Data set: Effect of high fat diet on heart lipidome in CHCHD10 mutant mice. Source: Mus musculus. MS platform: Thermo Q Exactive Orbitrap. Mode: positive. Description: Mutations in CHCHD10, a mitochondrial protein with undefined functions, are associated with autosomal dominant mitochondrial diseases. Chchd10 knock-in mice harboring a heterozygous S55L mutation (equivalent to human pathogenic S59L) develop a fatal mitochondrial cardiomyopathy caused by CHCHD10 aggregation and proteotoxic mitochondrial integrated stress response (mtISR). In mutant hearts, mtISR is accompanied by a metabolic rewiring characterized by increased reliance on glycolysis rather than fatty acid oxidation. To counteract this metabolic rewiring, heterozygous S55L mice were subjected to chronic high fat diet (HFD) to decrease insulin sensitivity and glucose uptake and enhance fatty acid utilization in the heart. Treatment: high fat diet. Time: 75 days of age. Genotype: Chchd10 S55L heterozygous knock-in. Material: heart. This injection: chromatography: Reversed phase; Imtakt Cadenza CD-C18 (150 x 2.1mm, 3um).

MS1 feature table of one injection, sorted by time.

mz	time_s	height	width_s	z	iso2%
941.829	1455	5.0e6	22	-	-
921.728	1455	4.5e6	16	-	-
853.725	1456	6.0e6	13	-	-
551.503	1456	4.7e6	11	1	-
933.811	1456	2.2e6	16	-	-
996.891	1458	5.6e6	22	1	-
627.534	1458	1.3e6	8	-	-
854.727	1460	2.8e6	16	-	-
956.773	1460	2.1e6	6	-	-
983.881	1460	1.7e6	11	-	-
788.613	1461	4.0e6	4	-	-
812.653	1461	2.9e6	10	-	-
787.603	1461	2.3e6	5	-	-
810.600	1461	2.2e6	6	-	-
995.879	1461	1.9e6	7	-	-
1028.860	1461	1.9e6	11	-	-
965.835	1461	1.8e6	6	-	-
921.772	1461	1.5e6	6	-	-
792.552	1461	1.1e6	5	-	-
856.774	1462	3.0e6	8	-	-
966.843	1462	1.9e6	6	-	-
663.453	1462	1.2e6	11	-	-
1036.923	1463	4.2e6	8	1	32
882.790	1463	3.0e6	7	-	-
1022.907	1463	2.9e6	12	1	-
969.865	1463	2.1e6	7	-	-
947.744	1463	1.7e6	7	1	-
983.800	1463	1.5e6	7	-	-
932.810	1463	1.3e6	5	-	-
959.829	1463	1.2e6	5	-	-
867.741	1463	8.8e5	5	-	-
606.654	1463	8.2e5	7	-	-
906.789	1464	5.9e6	8	1	-
893.756	1464	1.6e6	6	-	-
764.573	1464	9.8e5	11	-	-
808.737	1464	8.6e5	6	-	-
1062.940	1464	7.4e5	6	-	-
880.778	1466	2.8e6	7	-	-
832.773	1466	1.7e6	7	-	-
940.830	1467	5.2e6	22	-	-
821.740	1467	1.3e6	11	-	-
1030.877	1468	1.6e6	7	-	-
960.838	1469	2.5e6	8	-	-
998.906	1470	5.7e6	14	1	-
903.744	1470	5.5e6	11	-	-
629.550	1470	2.1e6	10	-	-
903.893	1472	5.0e6	11	-	-
923.745	1472	4.4e6	18	-	-
897.728	1472	4.1e6	14	1	-
851.872	1472	2.9e6	10	-	-
788.615	1472	2.4e6	7	-	-
861.775	1472	1.2e6	11	-	-
602.521	1473	4.4e6	10	-	-
907.844	1473	3.4e6	13	-	-
1014.880	1473	1.2e6	8	-	-
885.791	1474	4.6e6	6	1	-
575.503	1474	3.8e6	14	-	-
605.546	1475	5.7e6	12	1	-
933.786	1475	4.9e6	25	-	-
908.862	1475	3.7e6	11	1	-
894.845	1475	3.7e6	8	1	-
967.847	1475	1.6e6	23	-	-
961.845	1475	1.3e6	18	-	-
580.537	1475	1.3e6	8	-	-
872.722	1475	9.2e5	12	-	-
714.617	1476	5.8e6	8	1	-
877.732	1476	2.9e6	6	-	-
924.748	1478	2.6e6	16	-	-
1024.926	1478	1.7e6	11	-	-
1030.877	1478	1.3e6	5	-	-
856.742	1479	3.1e6	14	-	-
934.787	1479	2.1e6	14	-	-
893.792	1479	1.2e6	5	1	-
600.505	1480	1.2e6	17	-	-
810.752	1480	1.2e6	8	-	-
532.411	1480	7.7e5	161	-	-
1006.877	1481	5.2e6	14	1	-
957.788	1481	1.4e6	7	-	-
1036.926	1481	6.7e5	7	-	-
797.740	1481	5.7e5	5	-	-
832.774	1482	3.7e6	8	1	-
1038.939	1482	2.0e6	13	1	-
915.774	1482	1.6e6	10	-	-
787.602	1482	1.1e6	45	-	-
591.534	1482	9.5e5	6	-	-
867.776	1482	9.2e5	10	-	-
949.759	1482	9.0e5	6	1	-
959.802	1484	3.9e6	11	1	-
896.770	1484	2.6e6	19	-	-
895.769	1484	1.5e6	8	-	-
879.744	1484	1.5e6	7	-	-
869.757	1484	1.3e6	4	1	52
996.892	1484	1.1e6	6	-	-
372.319	1484	1.1e6	181	-	-
975.775	1484	9.7e5	8	-	-
1010.907	1484	9.4e5	11	-	-
664.457	1484	7.1e5	11	-	-
941.791	1484	5.2e5	11	-	-
1014.880	1484	4.4e5	7	-	-
994.873	1485	1.0e6	8	-	-
949.803	1485	9.8e5	11	-	-
811.603	1485	6.6e5	11	-	-
837.770	1485	4.7e5	5	-	-
535.508	1486	1.0e6	7	-	-
853.724	1486	4.4e5	5	-	-
587.539	1487	2.3e6	8	1	-
589.555	1487	1.6e6	8	-	-
865.762	1487	1.5e6	7	1	-
891.779	1487	1.5e6	5	-	-
1032.892	1487	1.2e6	20	-	-
869.794	1487	1.1e6	7	1	-
673.590	1487	1.1e6	8	-	-
563.539	1488	3.9e6	8	1	-
808.773	1488	3.7e6	10	1	-
843.778	1488	1.9e6	7	1	-
968.859	1488	1.9e6	18	1	-
952.779	1488	1.1e6	14	-	-
782.756	1488	9.0e5	7	-	-
839.746	1488	8.7e5	6	-	-
944.902	1488	8.0e5	7	-	-
631.565	1490	2.8e6	12	1	-
930.942	1490	1.8e6	12	-	-
537.523	1490	1.5e6	10	1	-
905.760	1491	3.5e6	13	-	-
561.523	1491	2.5e6	8	1	-
886.781	1491	8.5e5	12	-	-
1074.892	1491	4.8e5	12	-	-
1000.924	1492	5.0e6	13	1	-
578.521	1492	3.4e6	13	-	-
935.880	1492	3.1e6	10	-	-
899.745	1492	2.8e6	14	-	-
951.775	1492	1.8e6	11	-	-
1040.957	1492	1.3e6	11	1	-
925.759	1493	5.5e6	14	1	28
879.908	1493	2.8e6	8	-	-
1033.896	1493	1.1e6	19	-	-
963.856	1494	2.6e6	19	-	-
962.851	1494	2.5e6	20	-	-
879.731	1494	2.5e6	7	-	-
937.895	1494	2.5e6	10	-	-
788.614	1494	1.1e6	36	-	-
1042.909	1494	1.1e6	8	-	-
551.503	1496	2.4e6	12	-	-
879.745	1496	1.9e6	19	-	-
810.599	1496	1.1e6	47	-	-
895.807	1496	1.0e6	18	1	-
341.304	1496	4.8e5	16	-	-
922.877	1497	3.2e6	10	1	-
936.891	1498	3.8e6	11	-	-
900.750	1498	1.3e6	11	-	-
627.533	1498	9.0e5	8	-	-
870.751	1498	5.6e5	11	-	-
874.819	1498	5.5e5	14	-	-
1008.892	1499	4.2e6	16	-	-
970.877	1499	3.0e6	16	1	-
857.756	1499	2.8e6	12	1	16
891.776	1499	8.8e5	11	-	-
994.761	1499	8.3e5	7	-	-
848.805	1499	8.1e5	10	1	-
979.848	1499	5.6e5	7	-	-
873.730	1499	5.0e5	6	-	-
812.654	1499	4.9e5	41	-	-
996.930	1501	6.2e5	5	-	-
922.828	1501	5.8e5	8	-	-
968.748	1501	5.6e5	8	-	-
959.797	1501	5.1e5	5	-	-
987.832	1502	8.4e5	12	-	-
765.578	1502	7.5e5	150	-	-
921.823	1502	6.0e5	12	-	-
736.062	1502	4.2e5	144	-	-
1022.947	1502	3.8e5	6	-	-
1015.889	1502	3.7e5	7	-	-
1009.895	1503	2.9e6	16	-	-
917.791	1503	2.0e6	12	1	-
671.573	1503	1.5e6	7	1	-
943.806	1503	1.4e6	11	-	-
796.737	1503	4.5e5	8	-	-
804.779	1503	3.6e5	10	-	-
611.540	1503	3.2e5	6	-	-
961.819	1504	2.1e6	10	1	-
882.759	1504	1.3e6	14	-	-
808.774	1504	1.3e6	7	1	-
1034.908	1504	1.1e6	22	1	-
865.763	1504	7.8e5	8	-	-
839.746	1504	6.0e5	7	1	-
693.635	1504	4.9e5	8	-	-
853.724	1504	4.7e5	10	-	-
789.618	1504	4.4e5	29	-	-
1027.942	1504	3.5e5	5	-	-
676.999	1504	3.3e5	7	-	-
751.561	1504	3.2e5	10	-	-
662.716	1504	3.2e5	6	-	-
866.815	1505	4.8e6	10	1	21
855.741	1505	9.9e5	11	1	-
949.809	1505	7.8e5	13	-	-
880.744	1505	7.3e5	12	-	-
338.341	1505	5.6e5	98	-	-
820.738	1505	4.6e5	13	-	-
977.791	1505	4.2e5	6	-	-
834.600	1505	3.2e5	31	-	-
1090.915	1507	3.7e5	6	1	-
615.570	1507	3.3e5	6	-	-
845.795	1508	3.2e6	8	1	17
663.454	1508	1.5e6	148	-	-
972.934	1508	6.2e5	7	1	-
718.649	1508	5.8e5	8	1	-
831.801	1508	3.8e5	16	-	-
897.729	1508	3.6e5	18	1	-
893.792	1509	2.7e6	8	1	-
819.779	1509	2.7e6	8	1	20
946.916	1509	1.7e6	8	1	-
920.900	1509	1.5e6	6	1	-
871.810	1509	1.3e6	10	1	24
996.890	1509	6.3e5	19	-	-
792.552	1509	5.1e5	28	-	-
537.524	1510	5.9e6	8	1	8
841.761	1510	4.5e6	8	1	15
990.884	1510	3.2e6	11	1	-
963.832	1510	2.9e6	11	-	-
591.571	1510	1.9e6	10	1	-
1042.970	1510	1.2e6	10	1	25
1016.898	1510	1.0e6	11	1	-
1028.955	1510	9.2e5	10	1	-
1068.986	1510	4.1e5	7	-	-
857.736	1510	3.2e5	7	-	-
921.730	1510	3.2e5	14	-	-
995.838	1510	3.1e5	8	-	-
1002.941	1511	2.2e6	10	1	28
953.792	1511	1.3e6	10	1	32
969.822	1511	8.0e5	8	1	-
1022.796	1511	6.8e5	8	1	-
979.804	1511	4.5e5	8	1	-
758.567	1511	4.0e5	6	-	-
894.884	1511	3.7e5	7	-	-
482.405	1511	3.6e5	12	-	-
438.378	1511	3.4e5	8	-	-
605.550	1513	4.6e6	10	1	-
976.925	1513	4.2e6	10	1	20
1016.956	1513	3.5e6	8	1	28
565.554	1513	2.3e6	11	1	-
996.780	1513	1.2e6	8	1	23
633.581	1513	1.2e6	10	1	-
815.745	1513	8.8e5	6	1	-
907.945	1513	8.1e5	6	-	-
989.849	1513	7.5e5	11	-	-
793.762	1513	6.2e5	8	1	-
811.604	1513	4.9e5	34	-	-
526.432	1513	3.7e5	135	-	-
744.553	1513	3.4e5	34	-	-
739.056	1513	3.2e5	131	-	-
990.940	1514	5.1e6	10	1	29
948.890	1514	3.0e6	13	1	-
927.776	1514	2.2e6	8	1	27
607.566	1514	1.6e6	8	-	-
608.569	1514	1.1e6	7	-	-
944.811	1514	8.0e5	10	-	-
631.565	1514	7.1e5	12	-	-
818.795	1514	5.3e5	8	-	-
1076.904	1514	3.4e5	6	-	-
391.284	1515	9.9e5	151	-	-
580.538	1515	7.5e5	8	-	-
510.561	1515	4.2e5	8	-	-
1044.927	1515	4.0e5	12	1	-
885.787	1516	3.3e6	10	1	17
992.900	1516	2.3e6	24	-	-
964.923	1516	1.5e6	11	1	19
897.826	1516	6.8e5	8	1	-
901.762	1516	5.2e5	11	-	-
890.813	1516	4.8e5	7	-	-
970.766	1516	3.7e5	8	-	-
1127.061	1517	2.5e6	7	1	36
1036.923	1517	1.3e6	13	-	-
850.821	1517	7.9e5	8	1	-
876.834	1517	7.2e5	6	1	-
664.457	1517	6.5e5	140	-	-
923.880	1517	6.0e5	10	-	-
760.583	1517	3.8e5	28	-	-
1010.906	1519	2.7e6	27	-	-
919.808	1519	1.4e6	12	1	-
738.059	1519	3.8e5	130	-	-
664.946	1519	3.7e5	134	-	-
606.654	1519	3.6e5	7	-	-
949.854	1519	3.2e5	13	1	-
972.892	1520	4.0e6	10	1	-
945.822	1520	1.6e6	12	1	-
998.907	1520	8.2e5	11	1	-
923.838	1520	6.1e5	16	1	-
1157.041	1520	3.4e5	13	1	-
920.862	1521	5.8e6	8	1	27
971.837	1521	9.2e5	11	1	-
1037.927	1521	9.1e5	13	-	-
632.528	1521	5.9e5	142	-	-
660.953	1521	4.8e5	137	-	-
853.725	1521	4.8e5	11	-	-
663.949	1521	4.6e5	142	-	-
750.559	1521	4.4e5	145	-	-
933.787	1521	4.0e5	17	1	-
1024.966	1521	3.7e5	13	1	-
618.513	1521	3.4e5	127	-	-
675.677	1522	2.1e6	6	1	-
1011.911	1522	2.0e6	19	-	-
680.633	1522	1.1e6	7	1	-
895.851	1522	1.0e6	12	1	-
1026.993	1522	7.3e5	7	1	-
977.848	1522	4.6e5	8	-	-
942.882	1523	4.9e6	22	1	-
668.633	1523	8.9e5	6	1	-
832.811	1525	6.8e5	10	1	-
858.826	1525	5.9e5	8	1	-
643.602	1525	5.5e5	6	1	-
673.588	1525	5.0e5	6	1	-
806.796	1525	4.6e5	10	1	-
645.617	1525	3.3e5	11	1	-
895.808	1526	2.9e6	10	1	-
1012.922	1526	2.0e6	12	1	-
1018.915	1526	1.2e6	12	1	-
617.586	1526	8.5e5	11	1	-
873.826	1526	7.7e5	8	1	33
974.949	1526	6.0e5	10	1	-
921.823	1527	1.4e6	11	1	-
619.602	1527	1.0e6	8	1	-
885.766	1527	5.8e5	8	-	-
899.841	1527	4.9e5	8	1	-
869.792	1528	5.5e6	8	1	19
965.849	1528	2.1e6	10	1	-
847.810	1528	1.8e6	8	1	17
948.931	1528	1.1e6	8	1	25
991.864	1528	1.0e6	11	-	-
1044.987	1528	6.8e5	10	1	30
1030.971	1528	4.9e5	12	1	-
565.555	1529	5.7e6	8	1	10
993.904	1529	2.0e6	22	-	-
537.523	1529	1.1e6	10	-	-
662.948	1529	9.3e5	144	-	-
593.585	1529	9.0e5	11	1	-
821.794	1529	7.9e5	8	1	21
997.853	1529	4.3e5	7	1	-
922.916	1529	4.1e5	7	1	-
1005.960	1529	3.9e5	8	1	-
981.825	1529	3.3e5	7	1	-
939.832	1531	2.5e6	8	1	-
843.777	1531	1.8e6	8	1	19
1018.972	1531	7.4e5	8	1	34
388.342	1531	7.4e5	189	1	-
884.842	1531	3.9e5	11	1	-
846.827	1531	3.6e5	11	-	-
1020.930	1532	7.1e5	17	1	-
968.899	1533	3.6e6	16	1	-
913.816	1533	1.0e6	8	1	27
994.914	1534	2.3e6	15	1	-
973.853	1534	5.8e5	15	1	-
992.954	1534	3.9e5	11	1	-
999.869	1534	3.6e5	15	1	-
820.811	1534	3.3e5	9	-	-
947.837	1536	7.8e5	22	1	-
1038.938	1536	7.0e5	13	1	-
1000.925	1537	7.2e5	12	1	-
878.853	1537	3.5e5	9	1	-
974.909	1538	2.3e6	11	1	29
737.058	1538	6.5e5	142	-	-
515.425	1538	4.0e5	128	1	-
1178.098	1538	3.6e5	9	1	48
948.893	1539	2.1e6	11	1	-
923.882	1539	6.6e5	15	1	-
661.952	1540	4.8e5	144	-	-
970.914	1542	3.1e6	10	1	22
645.618	1542	9.1e5	10	1	-
975.868	1542	5.8e5	9	1	-
529.440	1542	3.2e5	116	-	-
944.900	1543	5.2e6	11	1	23
860.842	1543	6.2e5	11	1	-
1040.950	1543	3.2e5	18	-	-
949.854	1544	1.0e6	11	1	29
834.827	1544	6.9e5	10	1	16
901.857	1544	3.6e5	9	1	-
619.602	1545	2.0e6	10	1	-
923.839	1545	1.6e6	11	1	24
1014.939	1545	1.5e6	12	1	-
1002.981	1545	3.6e5	10	1	-
647.633	1545	3.4e5	11	1	-
988.925	1547	4.8e6	10	1	28
897.823	1547	2.2e6	9	1	19
993.881	1547	6.3e5	10	1	-
875.842	1547	5.6e5	7	1	17
976.963	1547	5.1e5	7	1	-
1022.947	1548	5.4e5	15	-	-
962.909	1549	4.2e6	10	1	27
866.853	1549	4.1e6	9	1	20
593.587	1549	2.1e6	10	1	9
565.555	1549	7.5e5	10	1	-
967.865	1549	5.5e5	9	1	22
621.616	1549	3.4e5	11	1	-
871.808	1550	1.4e6	9	1	19
849.827	1550	3.7e5	6	1	23
996.931	1551	1.3e6	12	1	-
937.897	1551	1.2e6	12	1	-
1023.950	1553	3.7e5	16	-	-
950.910	1555	6.5e5	16	1	26
1002.941	1556	5.0e5	12	1	32
976.926	1558	7.6e5	11	1	28
